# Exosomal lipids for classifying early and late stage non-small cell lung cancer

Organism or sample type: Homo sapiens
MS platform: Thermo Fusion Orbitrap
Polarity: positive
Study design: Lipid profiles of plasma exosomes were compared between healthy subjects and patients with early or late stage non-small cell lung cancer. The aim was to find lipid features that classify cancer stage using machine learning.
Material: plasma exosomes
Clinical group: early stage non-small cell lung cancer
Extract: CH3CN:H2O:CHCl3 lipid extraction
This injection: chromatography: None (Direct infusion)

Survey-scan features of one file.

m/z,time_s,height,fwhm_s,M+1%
834.754,414,2.1e5,237,-
1317.217,414,2.1e5,102,-
300.700,414,1.9e5,151,-
559.472,414,1.5e5,27,-
813.620,420,1.2e6,177,-
301.211,420,2.0e5,145,-
792.590,420,2.0e5,258,-
522.338,420,2.0e5,43,-
221.181,420,1.9e5,91,-
371.358,420,1.7e5,70,-
312.202,425,1.4e5,48,-
815.699,431,3.2e5,38,-
498.804,431,2.1e5,48,-
851.710,431,2.0e5,199,-
373.098,431,1.9e5,290,-
699.603,431,1.9e5,172,-
902.817,436,5.5e5,102,-
1058.932,441,2.2e5,258,-
474.233,441,1.7e5,43,-
430.914,441,1.6e5,54,-
850.785,447,5.2e5,27,-
569.460,447,1.8e5,264,-
566.889,447,1.7e5,102,-
723.601,447,1.7e5,43,-
670.650,447,1.6e5,97,-
498.901,447,1.5e5,54,-
610.184,452,1.9e5,54,-
574.380,452,1.8e5,81,-
643.417,452,1.7e5,113,-
693.637,452,1.7e5,54,-
674.672,452,1.7e5,65,-
1292.206,457,1.8e5,108,-
269.175,457,1.7e5,118,-
821.742,457,1.6e5,38,-
903.741,463,1.9e5,54,-
1001.791,463,1.8e5,247,-
654.515,468,1.9e5,156,-
547.403,468,1.8e5,54,-
491.409,468,1.7e5,27,-
284.295,474,1.7e5,248,-
228.232,474,1.7e5,215,-
241.143,479,2.2e5,188,-
225.148,479,2.0e5,269,-
388.342,479,1.9e5,274,-
301.329,479,1.9e5,113,-
744.554,479,1.7e5,54,-
874.786,484,2.2e6,32,-
239.128,484,2.0e5,129,-
591.430,484,1.9e5,97,-
544.340,490,2.0e5,231,-
666.659,490,1.9e5,75,-
530.354,490,1.8e5,48,-
242.248,490,1.7e5,102,-
551.381,490,1.6e5,27,-
839.635,495,1.7e5,43,-
612.432,495,1.5e5,59,-
850.786,506,4.9e5,59,-
902.817,511,5.6e5,97,-
734.453,511,2.2e5,231,-
252.204,511,1.9e5,70,-
222.157,511,1.6e5,145,-
778.479,517,2.0e5,59,-
761.588,522,3.7e6,344,-
237.148,522,1.8e5,183,-
892.848,522,1.8e5,38,-
848.770,527,1.0e6,307,-
815.700,527,3.1e5,102,-
246.270,527,2.0e5,167,-
593.598,527,1.8e5,81,-
237.185,533,2.3e5,75,-
522.338,533,1.8e5,188,-
690.391,544,1.7e5,140,-
518.281,544,1.6e5,113,-
761.579,549,2.5e5,323,-
688.603,549,1.9e5,317,-
699.603,549,1.6e5,54,-
219.174,554,2.3e7,237,-
622.365,554,2.1e5,86,-
874.786,560,2.2e6,70,-
1205.243,560,3.0e5,43,-
1324.262,560,1.7e5,43,-
574.380,560,1.5e5,75,-
269.267,565,1.8e5,333,-
503.306,565,1.7e5,65,-
670.650,565,1.6e5,32,-
298.186,565,1.6e5,54,-
566.889,570,1.9e5,54,-
723.661,570,1.6e5,54,-
848.539,576,1.5e5,43,-
824.485,581,2.0e5,70,-
874.786,587,2.3e6,48,-
551.381,587,1.7e5,43,-
569.460,592,1.8e5,43,-
494.405,597,1.8e5,27,-
876.589,597,1.8e5,43,-
296.295,597,1.8e5,70,-
417.369,597,1.5e5,65,-
